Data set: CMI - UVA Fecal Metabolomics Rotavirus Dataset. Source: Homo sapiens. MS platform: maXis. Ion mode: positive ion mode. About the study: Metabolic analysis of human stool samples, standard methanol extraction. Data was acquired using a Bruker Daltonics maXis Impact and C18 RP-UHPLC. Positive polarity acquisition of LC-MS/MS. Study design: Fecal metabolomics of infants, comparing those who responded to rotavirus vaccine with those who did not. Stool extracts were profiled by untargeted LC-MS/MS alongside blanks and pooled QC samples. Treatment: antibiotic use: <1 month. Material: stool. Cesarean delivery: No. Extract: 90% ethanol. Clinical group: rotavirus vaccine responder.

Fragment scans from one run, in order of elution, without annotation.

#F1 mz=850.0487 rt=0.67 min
164.9613 / 43, 175.9901 / 91, 212.9140 / 42, 227.9243 / 53, 228.9102 / 55, 245.9376 / 161, 246.9224 / 59, 339.9380 / 60, 451.9536 / 69, 563.9733 / 60, 675.9866 / 95, 808.0004 / 999, 809.0077 / 201, 850.0475 / 105

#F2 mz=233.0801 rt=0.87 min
84.9614 / 999, 100.9684 / 321, 125.9874 / 384, 131.9283 / 266, 143.0063 / 282, 143.9974 / 353, 144.9556 / 255, 145.0250 / 235, 183.0173 / 270, 190.9677 / 278, 193.0033 / 364, 203.0117 / 196, 210.9734 / 298, 233.0814 / 772

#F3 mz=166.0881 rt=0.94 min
84.9598 / 223, 120.0812 / 999, 131.0488 / 42, 143.9966 / 68, 149.0565 / 42, 166.0878 / 226

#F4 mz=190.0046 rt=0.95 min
78.8903 / 120, 83.0471 / 156, 84.9601 / 999, 85.0415 / 124, 120.9483 / 140, 125.9870 / 316, 134.9396 / 133, 142.1226 / 169, 144.0019 / 241, 144.9593 / 130, 150.0140 / 124, 162.0068 / 150, 162.9726 / 339, 172.9987 / 166

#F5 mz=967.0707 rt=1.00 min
115.0375 / 128, 208.9608 / 115, 213.0408 / 154, 234.9168 / 190, 245.9360 / 164, 247.9414 / 164, 303.9378 / 131, 310.9307 / 124, 321.9203 / 118, 339.9471 / 157, 359.9482 / 147, 400.9261 / 138, 922.0144 / 999, 923.0374 / 393

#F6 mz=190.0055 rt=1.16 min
84.9607 / 999, 85.0640 / 85, 102.0909 / 185, 102.9699 / 80, 116.9654 / 82, 125.9862 / 131, 131.9605 / 85, 132.1024 / 78, 144.1067 / 218, 144.9627 / 162, 155.1137 / 102, 163.0258 / 196, 167.9639 / 93, 181.0439 / 131

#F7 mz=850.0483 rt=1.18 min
155.9804 / 44, 185.9507 / 54, 227.9285 / 98, 228.9114 / 78, 232.9240 / 57, 243.9404 / 64, 245.9410 / 159, 246.9201 / 44, 451.9517 / 70, 517.9172 / 60, 583.9760 / 47, 675.9776 / 70, 808.0044 / 999, 809.0005 / 228

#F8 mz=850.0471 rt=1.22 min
225.9300 / 63, 227.9243 / 112, 230.9341 / 53, 236.9568 / 52, 245.9416 / 61, 246.9212 / 58, 451.9521 / 47, 543.9670 / 68, 655.9809 / 66, 675.9748 / 178, 807.9062 / 51, 808.0035 / 999, 809.0052 / 202, 850.0423 / 138

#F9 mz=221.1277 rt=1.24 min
90.9491 / 105, 95.0609 / 147, 118.9448 / 164, 121.8714 / 142, 122.0580 / 999, 136.9516 / 255, 140.0691 / 130, 152.9382 / 93, 154.9577 / 140, 165.0049 / 91, 174.9978 / 169, 203.1559 / 98, 204.0891 / 181, 210.0103 / 93

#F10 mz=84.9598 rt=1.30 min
84.0438 / 97, 84.0792 / 131, 84.9605 / 999, 85.1623 / 24

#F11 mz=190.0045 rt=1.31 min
84.9592 / 999, 85.0655 / 83, 102.9698 / 137, 116.9400 / 81, 125.9908 / 85, 126.9352 / 74, 132.1040 / 135, 143.1229 / 78, 144.1063 / 422, 144.9563 / 78, 145.1069 / 132, 162.9693 / 113, 171.0059 / 73, 181.0417 / 76

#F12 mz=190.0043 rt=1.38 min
84.0826 / 106, 84.9603 / 999, 101.0597 / 82, 102.9702 / 115, 105.0018 / 78, 113.0611 / 92, 125.9869 / 266, 134.9406 / 82, 143.1208 / 90, 144.0978 / 225, 144.9982 / 100, 146.9720 / 129, 154.9444 / 82, 162.9683 / 108

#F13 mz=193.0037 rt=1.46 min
84.9590 / 999, 90.9060 / 134, 100.9326 / 142, 135.0037 / 268, 135.0495 / 130, 146.9770 / 162, 147.0011 / 154, 164.9849 / 268, 166.9935 / 175, 174.9946 / 589, 177.1298 / 126, 179.9713 / 207, 183.0154 / 463, 193.0045 / 837

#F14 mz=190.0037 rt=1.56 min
84.9599 / 999, 97.0330 / 55, 99.0060 / 66, 105.0035 / 56, 116.9653 / 58, 120.9802 / 89, 125.9881 / 140, 143.9972 / 87, 144.9621 / 74, 145.0194 / 95, 161.0136 / 58, 162.9679 / 278, 167.0352 / 60, 181.0440 / 103

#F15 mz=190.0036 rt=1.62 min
84.9606 / 999, 119.9556 / 84, 124.9890 / 54, 125.9876 / 187, 130.9684 / 70, 143.9773 / 73, 144.0018 / 128, 145.0151 / 92, 155.1094 / 59, 162.0075 / 55, 162.9708 / 219, 163.0375 / 63, 180.9774 / 54, 181.0420 / 137

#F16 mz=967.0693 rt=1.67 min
169.0850 / 73, 238.8666 / 82, 243.9373 / 75, 299.0612 / 73, 320.9237 / 82, 321.9248 / 116, 436.9463 / 77, 520.0203 / 92, 618.5526 / 69, 627.3406 / 82, 922.0174 / 999, 923.0082 / 122, 924.0266 / 106, 925.0330 / 161

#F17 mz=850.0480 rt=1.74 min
246.9250 / 77, 319.9320 / 63, 543.9608 / 51, 563.9669 / 52, 675.9783 / 127, 808.0031 / 999, 809.0015 / 103, 850.0547 / 71

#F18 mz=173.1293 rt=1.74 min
84.9568 / 326, 97.0652 / 130, 102.9522 / 130, 110.1049 / 126, 111.8422 / 130, 114.0917 / 999, 119.0775 / 119, 128.9876 / 140, 131.1181 / 652, 132.0989 / 105, 143.9940 / 245, 146.0614 / 144, 155.1089 / 207, 173.1279 / 719

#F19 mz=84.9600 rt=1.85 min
84.0467 / 86, 84.0663 / 73, 84.0810 / 157, 84.9597 / 999, 85.0424 / 44

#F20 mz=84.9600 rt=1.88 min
84.0799 / 250, 84.8932 / 44, 84.9601 / 999, 85.0656 / 65

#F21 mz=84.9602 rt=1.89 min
84.0446 / 136, 84.0810 / 95, 84.9601 / 999, 85.0209 / 61

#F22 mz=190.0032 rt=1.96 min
84.9593 / 999, 100.9678 / 105, 102.9686 / 199, 116.9637 / 85, 125.9882 / 121, 127.0222 / 96, 132.8890 / 94, 148.1156 / 105, 148.9799 / 186, 162.9611 / 117, 163.0256 / 179, 172.0381 / 149, 173.0839 / 99, 181.0357 / 110

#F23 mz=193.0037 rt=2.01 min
84.9604 / 999, 116.9550 / 94, 128.9864 / 314, 129.9867 / 143, 131.0033 / 102, 132.1052 / 97, 146.9955 / 460, 148.9772 / 121, 165.0076 / 179, 165.0633 / 114, 170.0101 / 90, 174.9867 / 92, 183.0171 / 172, 193.0005 / 360

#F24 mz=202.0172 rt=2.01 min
84.9594 / 608, 95.0537 / 182, 97.9659 / 209, 100.9330 / 187, 116.9644 / 165, 118.9434 / 999, 136.9558 / 209, 143.0074 / 169, 156.0997 / 187, 159.9684 / 530, 161.0150 / 178, 167.9899 / 187, 179.0193 / 287, 185.0889 / 174

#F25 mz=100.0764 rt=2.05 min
82.0628 / 59, 100.0760 / 999

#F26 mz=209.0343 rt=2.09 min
84.9599 / 999, 88.9484 / 139, 102.9691 / 143, 127.0112 / 109, 135.0056 / 211, 138.1318 / 119, 145.0256 / 221, 157.0571 / 163, 163.0276 / 428, 169.0529 / 116, 181.0425 / 649, 181.9907 / 129, 183.0128 / 116, 187.0532 / 153

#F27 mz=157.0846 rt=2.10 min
92.9488 / 98, 97.0660 / 81, 116.9681 / 81, 118.9419 / 74, 120.9440 / 42, 126.0865 / 76, 127.0544 / 71, 129.9760 / 30, 138.0302 / 69, 138.9562 / 86, 139.9666 / 93, 143.0507 / 116, 154.0023 / 91, 157.0830 / 999

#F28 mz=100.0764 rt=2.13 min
97.0308 / 102, 100.0763 / 999

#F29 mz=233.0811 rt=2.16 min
84.9601 / 999, 100.9953 / 242, 117.0013 / 257, 125.9855 / 529, 141.0377 / 242, 144.9591 / 371, 147.0004 / 228, 162.0103 / 292, 163.0282 / 450, 172.9565 / 252, 183.0235 / 292, 190.9656 / 400, 193.0041 / 554, 211.0106 / 218

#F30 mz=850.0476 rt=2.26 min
215.9726 / 54, 225.9379 / 82, 227.9255 / 73, 228.9140 / 106, 245.9368 / 120, 246.9186 / 69, 543.9653 / 86, 563.9645 / 105, 655.9647 / 57, 675.9758 / 114, 808.0032 / 999, 808.9344 / 55, 809.0051 / 163, 850.0478 / 116

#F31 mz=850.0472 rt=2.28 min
167.9397 / 51, 175.9895 / 49, 227.9328 / 67, 245.9380 / 89, 246.9203 / 97, 299.9310 / 60, 543.9578 / 57, 635.9619 / 51, 675.9747 / 174, 693.9796 / 52, 807.8951 / 56, 807.9977 / 999, 808.9987 / 267, 810.0151 / 51

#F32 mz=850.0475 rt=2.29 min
228.9089 / 111, 236.9633 / 69, 245.9358 / 73, 246.9239 / 138, 247.9319 / 64, 299.9269 / 95, 319.9360 / 64, 431.9539 / 75, 563.9648 / 79, 655.9651 / 82, 675.9903 / 160, 808.0003 / 999, 808.9991 / 295, 850.0413 / 136

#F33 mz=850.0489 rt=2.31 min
182.9726 / 45, 212.9160 / 79, 227.9295 / 77, 234.9674 / 59, 245.9398 / 81, 246.9229 / 83, 250.9192 / 43, 256.9670 / 42, 339.9385 / 53, 563.9702 / 42, 675.9851 / 153, 807.9999 / 999, 809.0037 / 197, 850.0536 / 125

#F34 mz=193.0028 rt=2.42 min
84.9585 / 793, 95.0524 / 362, 97.0668 / 343, 107.0495 / 392, 112.1233 / 401, 128.9788 / 431, 135.0439 / 999, 136.0514 / 685, 146.0252 / 372, 146.9370 / 401, 147.0485 / 353, 149.0087 / 343, 170.9768 / 529, 183.0256 / 480

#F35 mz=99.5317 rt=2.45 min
79.0181 / 223, 85.0254 / 223, 87.0035 / 327, 88.0245 / 999, 90.9538 / 127, 96.0102 / 395, 96.0534 / 95, 97.0280 / 495

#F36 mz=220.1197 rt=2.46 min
90.0561 / 726, 112.9945 / 174, 116.0378 / 164, 124.0798 / 222, 133.0164 / 145, 135.9482 / 164, 136.9542 / 178, 141.9566 / 196, 173.0548 / 182, 174.9888 / 185, 185.1187 / 149, 191.0567 / 251, 202.1113 / 454, 220.1209 / 999

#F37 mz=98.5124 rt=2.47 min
79.0167 / 167, 80.9934 / 234, 81.0692 / 234, 81.9212 / 182, 87.0049 / 210, 88.0241 / 602, 96.0110 / 999, 96.1046 / 205

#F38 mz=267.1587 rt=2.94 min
99.0456 / 83, 115.0551 / 51, 121.0644 / 64, 127.0772 / 61, 135.0814 / 67, 145.0665 / 49, 153.0961 / 79, 174.0638 / 55, 175.1119 / 54, 191.0682 / 56, 205.0918 / 72, 206.0952 / 56, 249.1227 / 51, 267.1586 / 999

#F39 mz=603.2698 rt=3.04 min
153.0235 / 85, 171.0343 / 72, 189.0453 / 44, 209.0501 / 188, 227.0594 / 359, 228.0632 / 43, 245.0712 / 410, 246.0732 / 43, 263.0817 / 399, 281.0920 / 50, 415.1653 / 999, 416.1708 / 214, 417.1656 / 41, 433.1765 / 60

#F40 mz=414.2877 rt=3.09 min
79.0473 / 100, 85.0252 / 136, 91.0567 / 92, 97.0646 / 81, 121.1020 / 143, 123.0805 / 87, 163.0396 / 116, 189.1312 / 96, 206.0962 / 86, 366.2793 / 83, 412.2015 / 86, 412.2691 / 127, 412.3182 / 119, 414.2874 / 999

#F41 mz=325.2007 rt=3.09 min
99.0825 / 106, 105.0707 / 89, 117.0705 / 95, 121.0659 / 85, 143.0749 / 96, 153.0434 / 99, 205.0815 / 87, 233.1566 / 117, 283.1469 / 72, 291.1858 / 74, 296.1592 / 79, 323.1471 / 84, 323.2306 / 76, 325.2019 / 999

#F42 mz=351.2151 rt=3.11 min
86.0965 / 65, 121.0674 / 36, 121.0854 / 39, 144.0950 / 36, 185.0965 / 32, 246.1473 / 36, 290.2122 / 41, 316.1067 / 32, 331.2013 / 41, 335.1862 / 51, 349.1594 / 33, 349.2027 / 169, 349.2596 / 49, 351.2167 / 999

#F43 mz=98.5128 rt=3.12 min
77.0013 / 189, 86.0087 / 301, 87.0037 / 999, 88.0259 / 229, 89.0456 / 71, 89.9341 / 143, 94.0276 / 270, 96.0096 / 398

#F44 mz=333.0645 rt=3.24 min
79.0554 / 230, 97.0642 / 166, 148.9351 / 163, 160.1171 / 181, 169.0874 / 184, 171.1086 / 198, 220.1355 / 209, 222.0778 / 188, 247.0819 / 234, 277.1454 / 198, 305.6919 / 195, 318.2104 / 174, 331.1589 / 376, 333.0616 / 999

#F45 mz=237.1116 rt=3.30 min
105.0709 / 134, 137.0074 / 175, 151.0100 / 137, 153.9613 / 140, 159.0854 / 119, 168.1411 / 190, 173.0067 / 187, 177.0938 / 184, 180.1411 / 153, 198.1045 / 119, 209.0687 / 190, 211.0160 / 147, 219.1230 / 122, 237.1132 / 999

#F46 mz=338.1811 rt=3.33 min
85.0284 / 687, 95.0838 / 751, 105.0692 / 639, 107.0480 / 503, 109.1033 / 751, 145.0486 / 448, 227.1041 / 655, 256.1555 / 439, 289.0970 / 463, 306.1746 / 599, 306.6697 / 479, 320.1699 / 999, 320.2140 / 679, 329.1390 / 448

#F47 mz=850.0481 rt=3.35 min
175.9917 / 52, 185.9522 / 59, 227.9270 / 78, 228.9148 / 54, 232.9252 / 67, 245.9400 / 78, 246.9203 / 60, 319.9372 / 66, 543.9591 / 86, 563.9753 / 49, 675.9939 / 96, 808.0044 / 999, 808.9941 / 162, 850.0502 / 101

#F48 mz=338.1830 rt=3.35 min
81.0724 / 500, 85.0281 / 916, 109.0659 / 812, 125.0966 / 635, 130.0645 / 989, 145.1013 / 614, 159.0587 / 583, 195.1035 / 656, 201.0682 / 635, 209.0757 / 573, 306.6813 / 687, 329.1732 / 832, 329.6777 / 541, 336.1917 / 999

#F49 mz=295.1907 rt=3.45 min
81.0695 / 341, 84.0810 / 191, 91.0533 / 280, 119.0876 / 264, 121.0639 / 231, 121.1036 / 191, 135.0915 / 223, 141.0787 / 203, 172.0925 / 211, 209.1188 / 353, 227.1140 / 187, 252.1566 / 199, 275.1792 / 231, 295.1886 / 999

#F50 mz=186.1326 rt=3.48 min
79.0206 / 310, 84.9624 / 179, 93.0437 / 131, 115.9649 / 165, 121.1066 / 126, 143.0701 / 123, 143.9633 / 119, 145.1072 / 242, 149.0104 / 121, 163.1178 / 999, 164.0606 / 172, 169.0874 / 119, 181.1244 / 469, 186.1344 / 346

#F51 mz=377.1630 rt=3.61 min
105.0343 / 89, 160.9928 / 168, 179.0027 / 128, 197.0131 / 127, 197.0862 / 118, 206.0904 / 69, 215.0247 / 127, 258.1036 / 999, 259.1048 / 63, 260.0988 / 46, 295.0862 / 79, 313.0990 / 49

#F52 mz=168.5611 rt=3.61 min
84.9591 / 55, 96.9958 / 47, 105.0343 / 999, 106.0376 / 61, 109.0622 / 65, 110.9790 / 69, 112.9910 / 110, 115.0045 / 112, 133.0152 / 51, 151.0303 / 48, 157.0540 / 64, 166.0583 / 293

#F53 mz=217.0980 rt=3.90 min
83.0874 / 72, 88.0741 / 63, 98.1074 / 58, 115.9653 / 69, 117.9582 / 69, 120.9390 / 102, 126.0443 / 50, 135.0237 / 62, 149.0598 / 58, 156.1000 / 87, 161.0430 / 62, 197.0916 / 64, 209.1234 / 81, 217.1001 / 999

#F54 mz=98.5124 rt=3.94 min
77.9994 / 362, 87.0046 / 754, 88.0040 / 999, 88.0226 / 470, 88.9933 / 353, 96.0095 / 137

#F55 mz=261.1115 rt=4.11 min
83.0496 / 63, 121.0683 / 97, 131.0029 / 126, 146.9710 / 61, 157.1047 / 59, 158.9784 / 54, 166.9140 / 79, 170.9121 / 77, 181.0506 / 63, 185.0802 / 65, 195.0949 / 81, 222.0742 / 82, 240.0864 / 61, 261.1133 / 999

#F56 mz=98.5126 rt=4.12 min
87.0043 / 253, 88.0202 / 71, 96.0125 / 999

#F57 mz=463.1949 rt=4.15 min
93.0694 / 86, 109.0799 / 63, 112.0927 / 66, 113.0948 / 76, 121.0968 / 122, 131.0546 / 107, 137.1326 / 68, 192.0349 / 68, 235.1750 / 109, 254.1814 / 62, 347.1155 / 99, 460.3321 / 98, 461.2960 / 109, 463.1971 / 999

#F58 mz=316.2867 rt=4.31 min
91.0549 / 666, 105.0769 / 642, 125.1013 / 535, 135.1134 / 999, 142.9984 / 571, 149.0629 / 856, 163.1488 / 809, 170.9971 / 571, 181.1050 / 583, 189.1123 / 845, 280.2588 / 880, 283.0867 / 725, 298.2866 / 702, 314.1122 / 642

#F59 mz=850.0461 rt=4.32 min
183.9515 / 73, 227.9297 / 80, 232.9257 / 66, 241.9550 / 65, 244.9224 / 62, 247.9377 / 51, 450.1879 / 56, 451.9554 / 68, 508.1937 / 56, 543.9600 / 85, 807.8231 / 70, 807.9980 / 999, 808.9892 / 127, 850.0444 / 123

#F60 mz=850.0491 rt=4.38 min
127.9874 / 54, 212.9126 / 62, 227.9295 / 93, 341.1001 / 57, 371.6941 / 54, 375.1274 / 59, 431.9446 / 73, 472.2510 / 55, 563.9572 / 111, 565.8495 / 58, 675.9655 / 99, 808.0025 / 999, 809.0006 / 270, 850.0529 / 142

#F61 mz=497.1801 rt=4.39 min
79.0542 / 62, 89.0607 / 141, 99.0434 / 82, 133.0916 / 66, 142.9400 / 86, 148.0809 / 61, 157.0811 / 59, 161.1362 / 59, 168.0799 / 65, 265.1794 / 59, 321.2400 / 65, 494.3320 / 70, 495.2408 / 80, 497.1750 / 999

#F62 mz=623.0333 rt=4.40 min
204.9752 / 469, 209.0784 / 891, 212.9139 / 663, 225.9305 / 476, 228.9148 / 650, 241.9501 / 556, 245.9367 / 690, 287.9505 / 958, 289.9480 / 610, 311.9479 / 650, 331.9537 / 663, 413.9722 / 550, 435.1987 / 797, 623.0393 / 999

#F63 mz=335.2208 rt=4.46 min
83.0870 / 114, 84.9962 / 116, 93.0692 / 156, 137.0616 / 92, 203.1344 / 102, 214.0705 / 99, 215.1802 / 92, 246.1013 / 114, 253.2136 / 92, 255.1158 / 88, 289.0976 / 102, 308.1560 / 102, 333.2180 / 189, 335.2171 / 999

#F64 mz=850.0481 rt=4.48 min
171.1012 / 76, 183.9528 / 51, 201.0659 / 51, 228.9187 / 109, 234.9652 / 109, 245.9355 / 55, 320.9204 / 85, 543.9501 / 118, 655.9691 / 84, 675.9858 / 68, 752.8922 / 52, 807.9977 / 999, 809.0012 / 251, 847.3431 / 55

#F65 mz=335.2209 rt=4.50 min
81.0695 / 140, 86.0966 / 153, 95.0834 / 137, 101.0095 / 143, 109.0931 / 140, 111.0444 / 133, 117.0388 / 156, 123.0783 / 137, 137.0159 / 140, 215.0577 / 150, 250.0281 / 150, 313.7004 / 133, 333.2120 / 196, 335.2216 / 999

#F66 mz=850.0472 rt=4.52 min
119.0863 / 121, 135.0787 / 67, 245.9384 / 117, 246.9222 / 61, 437.1961 / 796, 438.2002 / 79, 583.9634 / 66, 655.9807 / 63, 675.9804 / 177, 807.9174 / 79, 808.0062 / 999, 809.0007 / 142, 810.0014 / 63, 850.0371 / 67

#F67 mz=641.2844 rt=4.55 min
137.0945 / 65, 153.0248 / 105, 165.0271 / 77, 171.1042 / 128, 209.0473 / 135, 227.0592 / 320, 227.1302 / 348, 229.1349 / 84, 245.0721 / 198, 263.0838 / 190, 302.0965 / 111, 471.1899 / 74, 499.1684 / 67, 641.2852 / 999

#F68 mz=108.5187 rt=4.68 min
77.9985 / 421, 86.0065 / 132, 87.0044 / 999, 94.0134 / 157, 96.0092 / 478, 105.0122 / 116

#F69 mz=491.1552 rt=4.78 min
105.0339 / 255, 149.0608 / 235, 160.9923 / 112, 179.0027 / 99, 197.0141 / 94, 215.0241 / 66, 334.0982 / 999, 335.1001 / 81, 475.1089 / 42

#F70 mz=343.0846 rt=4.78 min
77.0396 / 80, 105.0341 / 999, 106.0371 / 79, 149.0610 / 617, 150.0637 / 48, 212.9853 / 47, 265.0192 / 47, 267.0161 / 60, 269.0181 / 41, 283.0273 / 214, 284.0291 / 45, 285.0291 / 121, 287.0252 / 56

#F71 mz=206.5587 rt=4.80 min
77.0399 / 174, 95.0490 / 54, 105.0344 / 999, 106.0375 / 140, 160.9934 / 395, 179.0033 / 244, 195.0511 / 115, 197.0122 / 177, 198.0212 / 44

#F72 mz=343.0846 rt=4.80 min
105.0337 / 999, 106.0365 / 62, 149.0616 / 700, 150.0655 / 68, 265.0099 / 67, 267.0183 / 63, 283.0301 / 193, 285.0282 / 116, 287.0237 / 53

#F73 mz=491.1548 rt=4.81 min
105.0346 / 143, 149.0604 / 133, 160.9932 / 46, 179.0021 / 57, 197.0150 / 49, 334.0982 / 999, 335.0996 / 122

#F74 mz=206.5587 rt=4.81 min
105.0337 / 999, 106.0358 / 120, 160.9930 / 149, 179.0014 / 152, 197.0138 / 267

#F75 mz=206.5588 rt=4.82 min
105.0344 / 999, 133.1015 / 45, 160.9937 / 80, 162.0030 / 49, 165.9996 / 44, 179.0036 / 42, 182.1242 / 49, 196.1228 / 44, 197.0160 / 157, 199.0212 / 42, 202.1185 / 46, 204.0524 / 108, 204.1263 / 48

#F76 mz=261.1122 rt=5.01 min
81.0719 / 100, 95.0564 / 82, 100.0756 / 79, 107.0869 / 118, 111.0429 / 72, 131.0045 / 69, 149.0179 / 77, 158.9747 / 79, 179.9956 / 82, 203.1880 / 115, 217.1475 / 89, 224.0437 / 130, 233.1870 / 89, 261.1137 / 999

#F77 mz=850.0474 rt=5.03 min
175.9846 / 74, 177.0034 / 67, 207.1483 / 68, 228.9094 / 91, 245.9415 / 110, 246.9239 / 80, 248.9170 / 71, 299.9296 / 74, 543.9680 / 78, 655.9738 / 67, 675.9702 / 103, 795.4816 / 65, 808.0005 / 999, 809.0159 / 171

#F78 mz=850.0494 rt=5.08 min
169.1030 / 75, 207.9188 / 137, 227.9310 / 95, 245.9375 / 269, 246.9230 / 195, 299.9315 / 106, 319.9283 / 101, 390.9795 / 109, 543.9536 / 92, 675.9705 / 161, 693.9901 / 112, 755.6531 / 81, 808.0001 / 999, 809.0106 / 236

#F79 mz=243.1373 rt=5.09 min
97.9911 / 102, 113.0591 / 99, 115.9517 / 96, 121.0639 / 72, 131.9758 / 84, 137.0158 / 185, 141.9486 / 66, 175.0283 / 111, 179.1453 / 99, 183.0459 / 105, 197.1940 / 185, 221.0537 / 69, 229.0401 / 90, 243.1389 / 999

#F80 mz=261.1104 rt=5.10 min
139.0067 / 120, 144.9928 / 147, 155.1033 / 124, 157.0740 / 134, 171.1034 / 164, 184.0124 / 67, 199.9734 / 80, 200.9801 / 97, 215.0183 / 120, 219.9883 / 104, 224.1109 / 147, 261.1140 / 999

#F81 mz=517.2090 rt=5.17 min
105.0334 / 273, 113.0593 / 43, 149.0603 / 999, 150.0647 / 111, 193.0883 / 247, 307.1219 / 57

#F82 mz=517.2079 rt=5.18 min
105.0343 / 239, 149.0607 / 999, 150.0660 / 116, 193.0870 / 200, 194.0902 / 41, 351.1497 / 46

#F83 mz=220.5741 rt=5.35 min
77.0379 / 99, 81.0347 / 135, 95.0484 / 116, 105.0345 / 999, 129.9811 / 57, 145.1039 / 57, 150.9773 / 69, 173.1304 / 74, 194.9761 / 81, 197.0166 / 196, 198.9994 / 68, 207.9644 / 54, 214.9725 / 65, 215.0223 / 271

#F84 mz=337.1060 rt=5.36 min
105.0325 / 87, 115.9606 / 89, 116.9868 / 161, 167.0269 / 87, 178.0642 / 79, 196.9711 / 85, 289.2263 / 99, 290.1776 / 79, 310.0110 / 97, 325.1634 / 99, 327.1488 / 81, 327.6635 / 89, 335.2248 / 232, 337.1103 / 999

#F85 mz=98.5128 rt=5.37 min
76.0171 / 217, 77.9993 / 144, 79.0016 / 103, 85.0240 / 135, 86.0062 / 88, 87.0043 / 999, 88.0081 / 155, 88.0246 / 214, 93.0037 / 132, 95.0115 / 114, 96.0093 / 641, 97.0089 / 440

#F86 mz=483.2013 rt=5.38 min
103.0321 / 73, 104.1066 / 129, 111.0846 / 70, 121.1030 / 69, 123.1210 / 105, 133.0838 / 116, 140.0662 / 104, 201.1096 / 85, 251.1809 / 75, 319.1666 / 78, 423.1780 / 89, 431.1079 / 69, 464.3011 / 70, 483.2015 / 999

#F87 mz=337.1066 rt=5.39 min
79.0561 / 132, 125.0202 / 99, 133.0181 / 118, 157.0172 / 102, 159.9575 / 127, 181.0523 / 94, 195.1016 / 96, 203.0614 / 171, 224.1044 / 91, 240.9725 / 91, 279.1562 / 99, 295.1278 / 91, 335.1924 / 272, 337.1094 / 999

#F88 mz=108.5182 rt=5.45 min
77.9958 / 196, 87.0044 / 903, 94.0562 / 70, 96.0110 / 999, 96.1320 / 90, 98.0005 / 156

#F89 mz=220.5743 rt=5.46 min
77.0379 / 102, 81.0360 / 68, 105.0340 / 999, 105.1149 / 42, 106.0483 / 44, 160.9898 / 126, 179.0029 / 178, 197.0116 / 161, 209.0673 / 102, 215.0246 / 259, 217.0251 / 55

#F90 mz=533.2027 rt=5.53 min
105.0340 / 373, 106.0375 / 43, 149.0598 / 68, 160.9938 / 122, 163.0763 / 401, 179.0027 / 80, 197.0122 / 89, 215.0234 / 61, 301.1096 / 234, 362.1299 / 999, 363.1300 / 57, 399.1136 / 40, 503.1377 / 133, 521.1496 / 47

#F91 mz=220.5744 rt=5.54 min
77.0386 / 55, 81.0331 / 105, 105.0340 / 999, 106.0383 / 73, 132.9755 / 51, 160.9916 / 51, 163.0769 / 60, 179.0026 / 186, 197.0137 / 238, 209.0637 / 109, 212.9848 / 55, 215.0216 / 183
